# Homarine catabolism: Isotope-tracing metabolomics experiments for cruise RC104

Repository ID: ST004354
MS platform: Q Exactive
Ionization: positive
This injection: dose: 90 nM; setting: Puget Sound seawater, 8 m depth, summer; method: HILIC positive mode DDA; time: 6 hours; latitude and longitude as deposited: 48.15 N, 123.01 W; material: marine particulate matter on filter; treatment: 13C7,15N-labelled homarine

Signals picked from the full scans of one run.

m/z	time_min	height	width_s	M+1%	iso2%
301.986	3.98	9.1e3	25	-	-
124.112	4.01	2.6e4	31	-	-
210.110	4.01	1.0e4	28	-	-
262.143	4.01	7.1e3	29	-	-
257.063	4.01	6.9e3	26	-	-
279.045	4.03	1.8e4	31	-	-
127.050	4.03	1.4e4	28	-	-
125.096	4.03	1.2e4	32	-	-
140.047	4.03	1.0e4	12	-	-
122.037	4.03	9.6e3	19	-	-
229.154	4.03	6.6e3	50	-	-
336.165	4.05	7.7e3	56	-	-
229.118	4.08	1.1e4	29	-	-
268.175	4.10	7.6e3	23	-	-
84.058	4.13	3.7e4	38	-	-
240.144	4.13	1.6e4	20	-	-
109.084	4.13	6.7e3	121	-	-
213.094	4.13	6.4e3	31	-	-
104.107	4.13	6.2e3	60	-	-
208.918	4.13	6.1e3	71	-	-
223.117	4.15	2.6e4	28	-	-
139.086	4.15	6.3e3	92	-	-
94.048	4.15	6.3e3	42	-	-
140.047	4.17	8.2e3	15	-	-
183.076	4.17	8.2e3	23	-	-
114.559	4.17	7.4e3	122	-	-
209.102	4.20	2.8e4	45	-	-
111.039	4.20	6.9e3	16	-	-
274.176	4.22	2.1e4	31	-	-
205.107	4.22	1.7e4	36	-	-
316.284	4.22	6.9e3	95	-	-
230.138	4.22	6.8e3	75	-	-
148.034	4.25	6.4e3	19	-	-
156.954	4.27	1.7e4	23	-	-
189.123	4.27	1.1e4	74	-	-
180.030	4.27	7.9e3	19	-	-
238.180	4.27	7.1e3	51	-	-
200.128	4.27	6.3e3	118	-	-
215.089	4.30	9.1e3	20	-	-
132.056	4.30	8.3e3	201	-	-
354.336	4.30	6.7e3	12	-	-
294.206	4.30	6.1e3	41	-	-
84.058	4.32	4.6e4	18	-	-
153.066	4.32	1.5e4	44	-	-
372.249	4.32	1.4e4	45	-	-
202.216	4.32	9.6e3	55	-	-
241.931	4.34	6.8e3	16	-	-
124.039	4.39	3.1e4	28	-	-
128.933	4.39	7.3e3	13	-	-
270.133	4.42	1.4e4	31	-	-
213.123	4.42	7.2e3	38	-	-
203.106	4.47	6.6e3	47	-	-
122.071	4.49	8.4e3	21	-	-
84.058	4.52	3.4e4	7	-	-
104.107	4.52	6.1e3	12	-	-
126.055	4.54	7.3e3	22	-	-
170.154	4.54	7.1e3	100	-	-
83.047	4.54	6.2e3	88	-	-
213.094	4.54	6.2e3	8	-	-
103.956	4.57	7.6e3	121	-	-
358.201	4.57	6.4e3	22	-	-
210.107	4.59	1.7e4	25	-	-
162.149	4.59	1.6e4	28	-	-
446.072	4.59	1.1e4	31	-	-
246.054	4.59	1.1e4	36	-	-
165.070	4.59	7.3e3	41	-	-
192.077	4.62	5.8e4	31	14	-
117.102	4.62	2.6e4	16	-	-
144.065	4.62	2.1e4	36	-	-
155.118	4.62	8.1e3	115	-	-
149.071	4.62	7.5e3	31	-	-
234.918	4.62	6.1e3	75	-	-
214.064	4.64	6.0e4	36	11	-
141.088	4.64	2.2e4	24	-	-
116.090	4.64	1.4e4	28	-	-
225.196	4.64	6.8e3	95	-	-
114.055	4.69	6.8e3	64	-	-
159.088	4.69	6.2e3	22	-	-
99.056	4.71	3.3e4	37	-	-
123.055	4.74	6.7e3	90	-	-
153.051	4.74	6.3e3	125	-	-
112.062	4.76	2.3e4	30	-	-
127.032	4.76	8.8e3	43	-	-
148.097	4.76	8.8e3	22	-	-
126.055	4.76	7.9e3	12	-	-
143.027	4.76	7.5e3	37	-	-
216.123	4.76	6.1e3	85	-	-
174.185	4.82	1.5e4	31	-	-
226.128	4.84	5.1e4	36	-	-
188.958	4.84	1.5e4	81	-	-
184.985	4.84	8.3e3	24	-	-
191.091	4.84	6.1e3	19	-	-
276.107	4.86	8.3e3	34	-	-
229.191	4.86	7.3e3	154	-	-
148.097	4.86	6.6e3	12	-	-
163.096	4.89	9.4e3	34	-	-
268.104	4.91	5.9e4	36	12	-
154.053	4.91	2.8e4	25	-	-
216.066	4.91	8.1e3	49	-	-
215.089	4.91	7.7e3	64	-	-
73.040	4.91	6.7e3	118	-	-
162.022	4.94	8.8e3	27	-	-
140.143	4.94	7.4e3	58	-	-
190.022	4.94	6.1e3	22	-	-
134.118	4.96	9.3e3	39	-	-
213.094	4.96	7.7e3	13	-	-
199.111	4.96	6.6e3	21	-	-
183.160	4.99	6.6e3	142	-	-
82.865	4.99	6.4e3	18	-	-
120.102	5.04	4.4e4	25	-	-
212.143	5.04	4.4e4	229	-	-
84.058	5.04	3.4e4	31	-	-
179.162	5.04	1.5e4	338	-	-
149.092	5.09	1.6e4	34	-	-
137.107	5.09	1.4e4	280	-	-
400.887	5.09	1.1e4	61	-	-
148.096	5.09	6.9e3	13	-	-
123.079	5.09	6.8e3	44	-	-
358.201	5.09	6.6e3	25	-	-
162.984	5.09	6.6e3	89	-	-
709.514	5.09	6.2e3	16	-	-
190.957	5.11	1.8e4	54	-	-
180.088	5.11	7.2e3	35	-	-
334.310	5.11	6.3e3	13	-	-
213.094	5.11	6.1e3	18	-	-
341.036	5.11	6.1e3	31	-	-
186.944	5.11	6.1e3	42	-	-
171.076	5.14	1.6e4	30	-	-
124.041	5.14	8.3e3	103	-	-
219.134	5.14	7.1e3	81	-	-
232.937	5.14	6.4e3	59	-	-
137.059	5.16	1.7e4	25	-	-
258.170	5.16	1.4e4	36	-	-
147.959	5.16	1.4e4	179	-	-
228.123	5.16	6.3e3	55	-	-
336.326	5.21	1.5e4	165	-	-
294.206	5.21	7.6e3	37	-	-
148.034	5.23	6.2e3	56	-	-
115.050	5.26	1.2e4	22	-	-
198.079	5.28	8.8e3	24	-	-
150.027	5.28	6.1e3	10	-	-
148.097	5.31	9.4e3	21	-	-
158.986	5.33	7.8e3	73	-	-
237.196	5.33	6.1e3	142	-	-
450.248	5.36	8.5e3	90	-	-
219.170	5.38	1.6e4	41	-	-
129.066	5.38	9.6e3	93	-	-
228.207	5.38	6.3e3	56	-	-
478.279	5.43	1.0e4	45	-	-
215.089	5.43	7.6e3	18	-	-
116.107	5.51	1.9e4	34	-	-
409.051	5.51	8.8e3	39	-	-
213.093	5.51	6.6e3	21	-	-
124.103	5.51	6.3e3	19	-	-
300.997	5.53	3.0e4	60	-	-
100.040	5.53	2.1e4	64	-	-
156.102	5.53	1.8e4	48	-	-
209.052	5.53	1.4e4	58	-	-
385.975	5.53	1.1e4	62	-	-
215.088	5.53	7.8e3	10	-	-
602.081	5.53	6.9e3	36	-	-
204.123	5.53	6.2e3	19	-	-
128.107	5.56	1.5e4	66	-	-
367.331	5.56	7.9e3	205	-	-
199.169	5.56	6.8e3	167	-	-
334.310	5.56	6.3e3	12	-	-
136.048	5.56	6.2e3	24	-	-
210.124	5.56	6.1e3	41	-	-
123.941	5.58	3.8e4	77	-	-
143.081	5.58	2.0e4	43	-	-
225.029	5.58	1.2e4	48	-	-
181.163	5.58	6.4e3	148	-	-
131.043	5.60	3.1e4	63	-	-
209.103	5.60	1.9e4	13	-	-
262.172	5.60	1.3e4	38	-	-
115.070	5.60	1.0e4	25	-	-
158.096	5.60	8.3e3	189	-	-
199.111	5.63	1.1e4	7	-	-
610.183	5.63	7.0e3	154	-	-
362.899	5.66	1.7e4	44	-	-
304.248	5.66	6.9e3	170	-	-
268.154	5.66	6.4e3	100	-	-
380.191	5.68	4.6e4	39	-	-
117.066	5.68	1.9e4	35	-	-
98.985	5.68	1.9e4	103	-	-
217.107	5.68	1.2e4	106	-	-
65.027	5.68	1.2e4	93	-	-
247.884	5.68	7.7e3	21	-	-
168.025	5.68	6.2e3	25	-	-
192.944	5.70	4.1e4	68	-	-
521.358	5.70	1.5e4	63	-	-
231.994	5.70	6.2e3	22	-	-
199.111	5.73	2.3e4	6	-	-
142.080	5.73	1.6e4	17	-	-
173.081	5.73	7.8e3	54	-	-
184.003	5.73	6.8e3	28	-	-
94.546	5.73	6.2e3	13	-	-
239.149	5.73	6.2e3	6	-	-
154.118	5.75	3.0e4	51	-	-
385.146	5.75	1.5e4	33	-	-
